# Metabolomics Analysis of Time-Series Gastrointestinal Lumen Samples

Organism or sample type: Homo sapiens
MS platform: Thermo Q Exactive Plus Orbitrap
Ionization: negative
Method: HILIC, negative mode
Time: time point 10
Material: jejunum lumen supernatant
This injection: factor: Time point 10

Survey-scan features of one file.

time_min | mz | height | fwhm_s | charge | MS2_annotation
4.52 | 80.9152 | 2.3e6 | 1 | - |
4.53 | 80.9152 | 5.0e6 | 2 | - |
4.53 | 274.9776 | 1.0e6 | 4 | 1 |
4.55 | 78.9172 | 7.7e6 | 3 | - |
4.55 | 80.9152 | 1.2e7 | 3 | - |
4.55 | 528.2312 | 1.4e6 | 4 | 1 |
4.56 | 91.0020 | 9.4e5 | 20 | - |
4.57 | 78.9173 | 1.1e7 | 4 | - |
4.57 | 100.9320 | 1.3e6 | 2 | - |
4.59 | 80.9152 | 1.1e7 | 3 | - |
4.59 | 89.0228 | 9.3e5 | 3 | - |
4.59 | 100.9320 | 1.2e6 | 1 | - |
4.59 | 222.7635 | 9.3e5 | 7 | - |
4.61 | 100.9320 | 1.2e6 | 7 | - |
4.62 | 89.0228 | 1.1e6 | 2 | - |
4.63 | 482.2927 | 6.6e6 | 3 | 1 |
4.64 | 80.9152 | 1.4e6 | 3 | - |
4.69 | 89.0228 | 1.5e6 | 7 | 1 |
4.70 | 216.0500 | 1.4e6 | 3 | 1 |
4.70 | 225.0868 | 1.5e6 | 3 | 1 | C10H13N2O4-
4.74 | 112.0759 | 7.4e5 | 2 | - |
4.76 | 112.0760 | 1.8e6 | 2 | - |
4.77 | 91.0020 | 9.2e5 | 3 | - |
4.79 | 112.0764 | 2.0e6 | 3 | - |
4.79 | 91.0020 | 9.1e5 | 2 | - |
4.81 | 540.3345 | 9.7e5 | 4 | 1 |
4.83 | 91.0020 | 9.9e5 | 8 | - |
4.85 | 898.6222 | 2.3e6 | 10 | 1 |
4.86 | 448.3049 | 2.2e8 | 15 | 1 | C26H42NO5-
4.86 | 897.6188 | 4.4e6 | 10 | - |
4.86 | 112.0760 | 2.3e6 | 12 | - |
4.86 | 112.0785 | 1.2e6 | 12 | - |
4.92 | 446.2898 | 9.4e5 | 4 | 1 |
4.93 | 448.4796 | 9.8e5 | 5 | 1 |
4.93 | 112.3268 | 7.4e5 | 15 | - |
4.95 | 91.0020 | 9.3e5 | 2 | - |
4.95 | 540.3346 | 9.2e5 | 3 | 1 |
4.97 | 89.0228 | 7.8e5 | 9 | - |
4.98 | 294.6181 | 1.1e6 | 3 | 2 |
4.98 | 91.0020 | 9.8e5 | 10 | - |
